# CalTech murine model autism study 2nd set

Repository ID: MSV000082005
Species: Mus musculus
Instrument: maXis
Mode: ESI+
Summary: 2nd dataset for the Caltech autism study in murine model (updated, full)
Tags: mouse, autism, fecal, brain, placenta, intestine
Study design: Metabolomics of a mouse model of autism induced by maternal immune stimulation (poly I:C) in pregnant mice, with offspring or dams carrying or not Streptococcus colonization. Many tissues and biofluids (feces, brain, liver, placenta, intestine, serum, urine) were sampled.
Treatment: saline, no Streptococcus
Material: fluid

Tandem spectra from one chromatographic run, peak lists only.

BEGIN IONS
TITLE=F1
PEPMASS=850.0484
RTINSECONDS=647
808.0030 100
850.0465 26
809.0043 17
675.9711 8
807.9196 6
693.9870 5
563.9670 4
END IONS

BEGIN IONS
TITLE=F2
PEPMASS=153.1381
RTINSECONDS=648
153.1385 100
124.0787 9
110.0731 6
107.9623 5
END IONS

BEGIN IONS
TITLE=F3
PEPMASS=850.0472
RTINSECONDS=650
807.9993 100
850.0494 45
808.9959 16
675.9868 7
117.0901 4
233.1717 4
END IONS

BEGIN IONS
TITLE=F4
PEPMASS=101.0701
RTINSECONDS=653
101.0696 100
98.0078 31
END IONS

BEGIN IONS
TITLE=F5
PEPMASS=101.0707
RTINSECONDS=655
101.0703 100
98.0060 21
83.0844 7
89.0005 7
END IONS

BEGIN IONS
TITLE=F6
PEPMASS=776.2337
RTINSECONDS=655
693.9906 100
371.1001 98
299.0626 70
355.0688 70
445.1173 41
372.0980 39
285.0099 38
223.0647 37
356.0708 29
446.1171 25
225.0429 25
300.0639 24
776.2335 23
357.0708 22
268.9749 21
389.1141 19
695.0032 18
239.0932 18
END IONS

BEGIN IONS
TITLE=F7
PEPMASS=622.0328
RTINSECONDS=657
622.0262 100
620.3693 18
619.3612 17
80.9479 10
540.0015 8
475.9989 7
533.7673 6
247.9361 6
285.7636 6
408.8489 6
285.9479 5
189.9999 5
252.8794 5
540.7014 5
574.3600 5
333.9531 5
184.9768 5
153.0015 4
END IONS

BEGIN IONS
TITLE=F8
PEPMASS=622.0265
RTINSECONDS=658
622.0284 100
619.3676 39
620.3671 16
539.9969 15
184.8881 10
283.1241 9
331.9572 9
573.3654 9
185.9509 7
195.1418 6
203.0052 6
585.0240 6
462.6554 6
274.2126 5
338.2552 5
411.9453 5
414.9650 5
212.9171 5
END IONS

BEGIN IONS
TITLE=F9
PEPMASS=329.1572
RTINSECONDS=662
329.1531 100
281.9045 19
229.8930 16
263.8683 15
235.8957 14
258.8858 12
313.1735 12
232.8958 11
198.9021 10
222.9957 10
144.9882 10
162.9160 10
223.8676 9
264.8857 9
190.8964 9
219.9587 9
262.8875 9
192.9349 8
END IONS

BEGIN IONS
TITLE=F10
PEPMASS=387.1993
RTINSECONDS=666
387.1998 100
385.2565 64
341.1908 15
385.3133 14
301.8017 13
361.7003 11
91.0532 10
181.1594 10
184.8859 10
185.9642 10
284.8196 10
310.8078 10
343.7630 10
385.0505 10
148.9307 9
299.0594 9
339.2205 9
81.0430 8
END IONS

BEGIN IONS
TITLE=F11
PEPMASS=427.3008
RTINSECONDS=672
427.2990 100
90.9683 10
425.2906 9
111.1147 9
311.1406 9
231.0438 9
135.1140 7
140.0685 7
383.2840 7
380.8042 7
320.1748 6
101.0591 6
190.9016 6
262.8324 6
382.7243 6
425.1721 6
425.2141 6
115.9633 6
END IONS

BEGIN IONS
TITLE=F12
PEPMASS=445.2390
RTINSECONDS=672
445.2402 100
443.2999 18
443.3530 12
118.9723 11
399.2390 11
184.8912 10
136.0381 10
162.8994 9
353.1498 8
342.7755 7
442.9978 7
107.9650 7
390.3382 7
81.0708 6
332.1014 6
428.4449 6
443.1668 6
380.8343 6
END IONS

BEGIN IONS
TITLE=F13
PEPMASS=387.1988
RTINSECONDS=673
387.1954 100
385.2962 25
341.1957 22
385.2525 15
198.1342 10
385.2219 9
95.0899 8
135.0912 8
129.0331 8
121.0998 8
385.3527 7
292.8406 6
184.0748 6
385.1589 6
111.0796 5
303.8338 5
161.9699 5
186.0627 5
END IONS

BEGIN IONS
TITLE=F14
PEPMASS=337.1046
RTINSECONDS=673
337.1044 100
321.3138 20
98.9783 16
142.1284 16
300.1186 16
335.2123 14
140.0696 14
84.0553 14
308.9075 13
179.0386 12
80.9505 12
184.8965 12
304.3098 12
319.3002 12
151.0953 11
141.1295 11
175.9949 9
335.1927 9
END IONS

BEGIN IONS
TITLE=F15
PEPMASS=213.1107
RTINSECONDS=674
213.1086 100
130.0883 42
133.9879 10
181.0129 10
121.0302 9
151.9386 8
182.1075 8
137.0939 6
172.9710 6
END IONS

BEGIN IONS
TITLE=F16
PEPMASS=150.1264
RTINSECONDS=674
150.1270 100
135.1040 23
111.0537 8
134.0558 6
121.0283 6
END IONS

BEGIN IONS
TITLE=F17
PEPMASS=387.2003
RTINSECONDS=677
387.1966 100
385.2612 50
342.2093 20
113.1041 16
188.0786 16
326.9990 11
362.1907 11
181.1119 10
190.9021 9
298.9185 9
117.9581 9
327.1643 8
341.1904 8
165.0851 8
216.9155 8
382.8418 8
161.0181 7
162.9051 7
END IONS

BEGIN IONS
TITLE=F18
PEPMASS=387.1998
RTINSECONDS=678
385.2985 100
385.2532 87
363.7376 53
341.1923 50
80.9446 39
225.0445 33
339.3464 33
95.0841 31
210.0889 30
113.0962 29
208.9261 27
283.1507 27
273.1014 26
330.7650 26
194.0914 24
343.9377 24
325.0757 23
254.0504 20
END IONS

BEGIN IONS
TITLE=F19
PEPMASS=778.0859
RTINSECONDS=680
693.9921 100
694.9982 22
87.0431 17
778.0756 12
736.0236 11
541.9658 9
735.9402 8
337.9440 8
561.9725 8
737.0071 7
695.9972 7
99.0804 6
389.9442 6
249.9126 6
562.9849 6
775.0405 6
318.9246 6
736.9388 6
END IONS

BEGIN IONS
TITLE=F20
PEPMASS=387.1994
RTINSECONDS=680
387.1968 100
385.2477 62
385.2968 30
251.9089 23
353.0379 17
365.2303 16
331.8181 15
339.3428 15
385.1614 14
320.8608 12
331.9924 11
135.9654 11
341.1844 11
158.1048 10
160.0114 10
340.2801 10
340.7980 10
89.0653 9
END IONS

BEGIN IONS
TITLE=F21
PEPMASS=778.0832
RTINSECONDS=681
693.9902 100
736.0431 17
579.9801 16
377.2528 15
694.9877 13
541.9514 12
737.0214 12
469.9539 10
268.9160 9
357.9474 9
618.7731 8
561.9666 8
193.9940 8
299.0589 8
417.0016 8
473.2345 8
658.0095 7
439.1663 7
END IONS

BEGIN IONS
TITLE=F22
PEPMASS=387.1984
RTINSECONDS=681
387.1958 100
385.2535 40
197.1336 8
339.3358 8
283.1545 8
218.9109 7
227.0007 7
328.1346 7
385.1128 7
80.9481 6
260.9465 6
346.9694 5
301.7942 5
218.8426 5
324.7558 5
362.8062 5
216.9118 5
267.9004 5
END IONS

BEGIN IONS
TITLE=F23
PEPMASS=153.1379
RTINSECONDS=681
153.1380 100
136.0834 5
END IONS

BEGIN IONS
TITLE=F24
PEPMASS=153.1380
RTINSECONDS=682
153.1378 100
110.9111 7
120.9645 6
END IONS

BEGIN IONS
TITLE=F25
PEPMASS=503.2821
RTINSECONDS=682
503.2818 100
501.3348 27
181.7790 12
307.0499 12
356.7448 11
262.2527 10
362.9878 10
501.3790 10
457.2834 9
252.8762 9
160.0392 9
199.0045 9
501.4235 9
359.8802 8
355.2503 8
388.7200 8
191.8948 7
343.1923 7
END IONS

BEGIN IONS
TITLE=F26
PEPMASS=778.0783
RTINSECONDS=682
693.9871 100
778.0887 45
736.0458 27
184.0772 23
694.9962 13
693.9232 12
561.9807 12
87.0428 11
712.8652 10
469.9679 9
508.8588 9
774.5198 9
287.1978 8
317.7285 8
385.4608 8
118.0912 8
357.9669 8
541.9414 8
END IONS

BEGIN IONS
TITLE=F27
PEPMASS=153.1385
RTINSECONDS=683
153.1393 100
97.0111 11
120.0280 10
END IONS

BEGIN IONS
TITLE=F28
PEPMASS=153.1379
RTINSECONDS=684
153.1376 100
109.0978 8
112.0725 6
111.0891 4
END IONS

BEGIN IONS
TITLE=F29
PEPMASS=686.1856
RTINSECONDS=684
299.0621 100
355.0724 92
372.1016 78
225.0432 76
371.0987 63
297.0800 54
373.0987 53
300.0660 42
223.0629 41
285.0085 37
82.9440 35
686.1827 30
283.0284 28
167.0621 27
357.0641 25
224.0649 25
301.0580 25
287.0077 22
END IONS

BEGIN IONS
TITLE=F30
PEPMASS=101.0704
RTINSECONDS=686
101.0707 100
98.0070 34
END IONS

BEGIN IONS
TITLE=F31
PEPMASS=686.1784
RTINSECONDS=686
225.0424 100
297.0784 88
371.1050 85
299.0623 83
355.0695 82
686.1804 42
223.0644 41
283.0355 38
356.0706 34
285.0100 31
282.0511 30
429.0955 26
357.0623 25
361.0218 24
373.0846 24
298.0862 22
301.0570 21
372.0976 20
END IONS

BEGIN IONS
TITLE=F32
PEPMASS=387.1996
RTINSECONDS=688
387.1995 100
385.2516 50
153.8247 12
140.9658 11
80.9430 11
342.2138 10
190.8985 9
339.2146 9
218.8748 8
318.9310 8
341.1962 8
347.2809 8
184.8898 8
278.9948 8
352.8430 8
332.0812 8
178.0296 6
363.8050 6
END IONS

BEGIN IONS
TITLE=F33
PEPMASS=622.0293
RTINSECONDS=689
622.0299 100
619.3658 74
620.3768 25
619.3235 13
233.1779 10
619.4234 10
447.2895 9
269.9369 8
247.8228 7
245.9382 6
247.0279 6
250.1556 6
393.9609 6
117.0944 6
351.9565 6
251.9145 6
385.2139 6
604.3547 6
END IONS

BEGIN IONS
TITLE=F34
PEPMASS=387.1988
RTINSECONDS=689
387.2013 100
385.2539 80
190.9010 21
341.1896 19
367.0341 16
346.3206 14
385.1505 11
192.0116 10
340.7860 10
216.9161 10
264.8743 9
144.9928 9
287.2721 9
342.1855 8
385.3337 8
285.3129 8
184.8874 8
242.8445 8
END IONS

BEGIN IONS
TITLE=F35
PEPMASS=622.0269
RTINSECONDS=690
622.0280 100
619.3605 59
620.3802 52
255.1571 12
310.3019 11
290.8326 10
475.9882 9
281.1775 8
619.2917 8
388.9841 8
455.9768 8
387.2335 7
454.0345 7
450.3132 7
139.0697 7
200.9539 7
573.3431 7
610.8918 7
END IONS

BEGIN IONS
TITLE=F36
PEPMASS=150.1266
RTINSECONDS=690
150.1274 100
123.0834 7
124.0828 5
END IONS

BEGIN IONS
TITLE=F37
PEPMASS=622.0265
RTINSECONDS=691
622.0306 100
619.3652 54
620.3721 27
190.8997 12
574.3607 12
186.1235 11
619.4490 11
80.9474 8
120.0022 8
477.9906 8
540.0046 8
90.9796 7
291.2377 7
284.8126 7
343.2345 7
573.3560 7
137.1037 6
182.9743 6
END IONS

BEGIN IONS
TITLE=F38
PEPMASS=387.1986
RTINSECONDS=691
387.1990 100
385.2499 49
159.0851 15
341.1938 15
385.3001 13
385.4565 13
274.9409 11
242.8473 11
329.1731 11
180.8701 10
288.9235 10
374.2503 10
218.8958 8
300.0381 8
168.0500 8
180.9229 8
339.3495 7
296.2513 7
END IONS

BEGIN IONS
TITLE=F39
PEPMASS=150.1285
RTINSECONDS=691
150.1262 100
82.9400 16
132.9189 12
136.1078 10
124.0840 7
135.8927 6
END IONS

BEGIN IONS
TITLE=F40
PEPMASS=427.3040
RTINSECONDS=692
427.3035 100
425.2945 17
80.9482 9
382.0626 9
225.0684 8
278.0812 7
379.9958 7
242.1380 7
319.1429 7
389.2225 7
162.9032 6
208.9832 6
215.0677 6
259.0775 6
382.7587 6
171.0458 6
378.7680 6
256.8148 5
END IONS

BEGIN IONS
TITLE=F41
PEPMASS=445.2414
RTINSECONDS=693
443.3248 100
402.7415 33
340.7946 31
206.9088 29
242.8510 29
382.7830 29
443.4006 27
299.1458 23
294.8299 21
442.3572 21
153.9633 20
399.2384 20
359.1662 19
443.0336 19
406.2043 16
80.9487 14
383.7620 13
END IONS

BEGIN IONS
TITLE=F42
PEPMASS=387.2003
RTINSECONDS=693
387.2006 100
385.2608 39
385.2914 23
341.1852 15
133.0008 8
220.9326 8
362.9237 7
345.2252 7
339.3412 6
363.8181 6
163.9057 6
118.0869 6
323.9401 6
337.2256 5
355.3032 5
338.3334 5
295.1624 4
385.0877 4
END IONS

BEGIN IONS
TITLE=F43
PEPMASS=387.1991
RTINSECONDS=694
387.1978 100
385.2238 28
385.2526 26
385.2806 22
339.3413 9
341.1967 9
347.0464 9
212.0695 9
223.1170 8
274.9281 7
286.1213 7
139.0761 7
184.8895 6
230.0704 6
117.9614 5
140.9854 5
162.9090 5
253.9138 5
END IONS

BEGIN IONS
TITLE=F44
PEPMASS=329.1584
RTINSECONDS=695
329.1554 100
263.8919 27
281.9005 23
245.8741 17
327.3585 11
235.8925 10
286.9106 9
101.0624 8
213.1292 8
109.1007 8
286.1501 8
310.3056 8
327.1874 8
212.8778 7
259.8878 7
254.9007 7
292.1969 7
230.8901 6
END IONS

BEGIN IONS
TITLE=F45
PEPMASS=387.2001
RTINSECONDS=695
387.1969 100
385.2513 38
385.2979 22
341.2032 13
240.8836 9
379.8547 9
139.1111 8
267.1419 8
385.2182 7
204.1784 7
339.3412 7
369.1196 7
167.1501 6
293.8698 6
328.9934 6
98.0297 6
155.0471 6
327.1855 5
END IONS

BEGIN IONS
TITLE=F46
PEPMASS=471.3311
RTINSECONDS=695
471.3270 100
306.8180 11
425.7228 11
83.9384 10
373.1360 9
305.1298 8
469.4467 8
469.1869 8
358.7535 7
443.5178 7
469.2743 7
469.3505 7
242.2831 7
264.8458 7
239.2362 6
339.2068 6
365.9861 6
338.2163 6
END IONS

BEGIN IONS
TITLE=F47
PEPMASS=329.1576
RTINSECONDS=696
329.1574 100
263.8876 33
283.1454 31
296.1961 14
215.8913 11
239.2349 11
270.2745 10
80.9471 10
318.2599 10
238.8764 10
244.8843 10
258.8808 9
133.0643 9
253.9026 9
201.0169 8
229.1061 8
160.9687 8
190.9924 8
END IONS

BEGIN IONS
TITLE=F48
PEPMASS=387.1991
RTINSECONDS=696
387.1978 100
385.2551 44
341.1897 20
385.2916 17
80.9504 16
385.1704 12
320.9084 10
162.8720 9
342.7688 8
362.8192 8
95.0866 8
230.0071 8
198.0135 7
212.9562 7
82.0708 7
283.1470 7
339.3521 7
358.8103 7
END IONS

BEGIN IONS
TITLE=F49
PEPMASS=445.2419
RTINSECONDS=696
445.2391 100
184.8890 28
443.3228 17
80.9486 14
278.9704 10
340.7806 10
223.1104 9
275.0576 9
96.9149 9
399.2289 9
195.1385 8
208.9112 8
82.9423 8
270.9369 8
443.1990 7
401.9170 7
291.2032 7
329.1144 6
END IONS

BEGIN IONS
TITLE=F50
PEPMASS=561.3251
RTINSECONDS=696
559.3746 100
561.3257 87
559.5272 19
282.2768 10
184.8877 10
515.3181 8
425.7563 6
558.3461 6
559.4780 6
140.0632 5
118.0962 5
175.1328 5
310.3126 5
309.3224 4
417.1192 4
457.2350 4
457.2675 4
END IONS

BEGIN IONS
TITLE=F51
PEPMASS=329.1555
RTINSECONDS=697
329.1582 100
263.8914 30
280.9091 20
281.8931 16
284.8157 15
245.0232 14
149.1348 13
289.1466 13
80.9411 12
158.9604 12
305.1860 11
163.0906 11
283.1414 11
282.2844 10
306.8373 10
262.8546 9
257.8836 9
296.1838 9
END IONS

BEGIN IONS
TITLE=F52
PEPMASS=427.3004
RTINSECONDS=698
385.2379 100
128.9570 97
404.9810 97
177.1662 88
323.2444 84
386.2145 84
118.0825 81
285.0643 81
186.0838 78
278.9826 78
191.1853 75
117.9610 72
190.9005 69
366.8055 69
425.2148 69
425.2893 66
184.1322 62
201.0352 62
END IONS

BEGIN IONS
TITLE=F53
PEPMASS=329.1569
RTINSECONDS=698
329.1552 100
263.8811 38
286.8882 20
286.9069 17
207.0824 13
262.9008 13
246.8787 13
174.0605 11
266.8988 10
280.9145 10
98.9860 9
327.2769 9
92.9791 9
233.2201 9
247.8340 8
207.8796 7
293.2396 7
327.0043 7
END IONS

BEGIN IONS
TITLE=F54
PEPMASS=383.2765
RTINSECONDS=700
383.2751 100
381.3063 19
338.3475 18
336.3304 17
340.8774 12
231.1208 10
159.1154 9
229.0778 8
315.1959 8
338.0258 8
132.0890 8
148.9328 7
297.8554 7
80.9485 7
167.1449 7
179.1079 7
184.9785 6
282.2833 6
END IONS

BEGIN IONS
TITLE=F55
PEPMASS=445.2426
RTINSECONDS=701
445.2421 100
443.3246 20
279.9330 10
399.2280 10
135.0054 9
240.9650 9
184.8908 8
101.0710 8
277.0821 7
107.9574 7
308.8831 7
371.0810 6
427.3239 6
269.0164 5
303.8352 5
226.9517 5
332.7866 5
399.1949 5
END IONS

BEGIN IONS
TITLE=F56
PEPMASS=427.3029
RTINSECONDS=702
427.3036 100
401.7045 12
310.8466 10
425.2170 10
388.9628 9
296.8299 8
425.3621 8
284.7787 7
101.0586 7
144.9633 7
384.7301 7
226.9420 6
281.0001 6
381.2411 6
80.9466 6
175.1148 6
190.9056 6
313.2654 6
END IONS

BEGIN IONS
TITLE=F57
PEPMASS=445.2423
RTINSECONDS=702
445.2403 100
443.3560 35
270.9537 17
225.0417 16
275.8925 14
443.3020 14
238.8515 12
370.9849 12
159.0108 10
190.9110 10
367.6813 10
384.2770 10
131.0309 8
397.8508 8
414.8575 8
183.0760 8
276.8753 7
181.0545 7
END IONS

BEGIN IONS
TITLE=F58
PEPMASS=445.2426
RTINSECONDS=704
445.2405 100
399.2429 12
107.9669 7
80.9479 6
438.2944 6
443.3351 6
374.3523 5
242.8519 5
276.8125 4
400.7217 4
168.0749 4
364.9462 4
382.2741 4
443.2923 4
184.8848 4
256.8035 4
345.8681 4
400.2332 4
END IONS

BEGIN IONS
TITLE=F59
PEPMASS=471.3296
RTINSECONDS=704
471.3290 100
469.3798 11
218.9163 10
272.2554 9
352.9654 9
368.3442 8
380.9408 8
135.0031 6
469.4622 6
261.8887 6
353.1193 6
217.0457 6
251.0442 6
261.1011 6
302.1128 6
468.5526 6
236.8022 5
306.8216 5
END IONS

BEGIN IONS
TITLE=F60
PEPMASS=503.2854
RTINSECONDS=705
503.2810 100
457.2679 12
169.0483 8
501.3140 8
373.9592 7
472.0527 7
443.3225 7
500.3336 6
434.8850 6
167.9276 6
234.7894 6
126.1337 5
326.2351 5
334.1316 5
346.1761 5
344.0762 5
399.2076 5
500.3696 5
END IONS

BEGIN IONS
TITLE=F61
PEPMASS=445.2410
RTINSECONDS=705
445.2436 100
443.2974 42
443.3407 42
107.9670 17
125.1376 15
208.8969 15
443.3887 15
397.7458 13
162.0562 12
184.8863 11
438.4595 9
145.9306 8
296.8909 8
377.7338 8
80.9466 8
443.0297 8
443.1805 8
149.0228 8
END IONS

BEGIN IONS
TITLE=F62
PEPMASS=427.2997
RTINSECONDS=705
427.3018 100
90.9755 17
185.8868 12
112.0888 11
340.1243 9
134.9987 8
404.7881 8
425.2974 8
346.9316 8
302.8282 7
407.2531 7
198.8558 6
362.0655 6
378.8203 6
357.1895 6
421.7459 6
257.8985 5
355.8125 5
END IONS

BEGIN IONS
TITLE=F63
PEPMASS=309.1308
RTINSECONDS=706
309.1309 100
80.9475 38
270.2753 14
250.2113 13
145.0197 11
87.0427 10
208.8989 9
286.0294 9
175.1330 8
154.0708 8
158.0053 7
307.2868 7
240.8556 7
249.9330 6
268.3023 6
217.2036 6
280.1117 6
243.9054 6
END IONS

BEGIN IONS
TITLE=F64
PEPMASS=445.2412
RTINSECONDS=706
445.2371 100
443.3352 48
443.2896 35
399.2357 16
80.9473 12
121.0999 11
266.2728 10
286.9542 9
340.7730 9
185.8912 8
149.0217 8
275.8766 8
398.0023 8
151.1465 7
176.1257 7
188.9999 7
218.9250 7
442.6657 7
END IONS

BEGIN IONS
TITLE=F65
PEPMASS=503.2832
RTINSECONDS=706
503.2812 100
501.3805 12
478.9989 11
265.2502 9
135.1236 8
501.3454 7
458.2867 7
501.0146 6
168.9794 5
272.8571 5
83.0864 5
387.2608 5
457.2709 5
461.0021 5
133.0883 5
242.8642 5
487.5211 5
107.0895 4
END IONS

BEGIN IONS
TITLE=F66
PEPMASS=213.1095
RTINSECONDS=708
213.1115 100
130.0873 27
167.0370 9
END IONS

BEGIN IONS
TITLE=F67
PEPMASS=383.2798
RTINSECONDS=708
338.3441 100
339.3673 65
188.1070 54
95.0881 51
205.1937 47
138.9050 46
170.0285 46
218.8882 46
177.0820 44
106.9483 42
271.1220 42
337.3375 40
359.2866 39
381.3375 39
283.1501 37
341.1646 37
367.2786 33
184.8874 32
END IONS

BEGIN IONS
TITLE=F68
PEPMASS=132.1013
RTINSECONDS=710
97.0089 100
132.0979 94
86.0977 77
106.0146 57
111.0208 56
112.0190 56
121.0249 49
120.0257 44
115.9650 39
98.0055 30
100.0097 29
110.0191 29
89.0063 27
110.9633 27
88.0074 23
86.0671 21
121.9683 18
109.0147 17
END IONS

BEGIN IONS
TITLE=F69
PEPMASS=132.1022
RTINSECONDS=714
132.0999 100
111.0197 75
109.0160 67
97.0095 63
86.0930 50
88.9949 41
99.0072 35
112.0207 34
120.0258 32
98.0065 28
115.9672 22
123.9650 22
121.9646 20
END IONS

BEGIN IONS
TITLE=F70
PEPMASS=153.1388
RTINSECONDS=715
153.1392 100
112.0465 6
END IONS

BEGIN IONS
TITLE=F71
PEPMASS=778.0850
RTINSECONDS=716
693.9895 100
736.0432 35
694.9938 19
561.9518 14
81.0313 10
316.1989 10
449.9678 10
200.1320 10
229.1461 9
750.8611 9
562.9689 9
274.9468 9
698.4429 9
387.0816 8
373.1999 8
175.1335 8
180.0262 7
527.3390 7
END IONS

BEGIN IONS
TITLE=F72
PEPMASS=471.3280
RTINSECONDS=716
471.3302 100
134.0782 6
454.8487 5
254.2404 5
172.9164 5
318.8613 5
319.0628 4
280.1654 4
429.3061 4
273.2982 4
283.1870 4
303.1080 4
425.9172 4
468.9503 4
216.9230 3
422.7899 3
406.0001 3
468.3671 3
END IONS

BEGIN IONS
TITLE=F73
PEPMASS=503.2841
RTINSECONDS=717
503.2798 100
501.3338 10
332.9740 10
184.8900 8
265.1881 8
200.9967 8
457.2411 8
341.1987 7
482.3940 7
185.0152 7
457.2840 7
460.9310 6
407.2197 6
411.2630 6
198.9970 6
501.3737 6
187.0335 5
443.3479 5
END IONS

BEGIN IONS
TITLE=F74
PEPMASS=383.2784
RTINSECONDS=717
87.0449 100
338.3333 64
344.1903 56
157.0682 53
187.0745 53
381.3115 51
327.1368 49
165.1286 44
195.1228 44
339.3508 44
152.0442 41
343.1759 41
370.2653 41
381.3353 39
352.9529 36
216.8695 34
310.3086 34
189.0322 32
END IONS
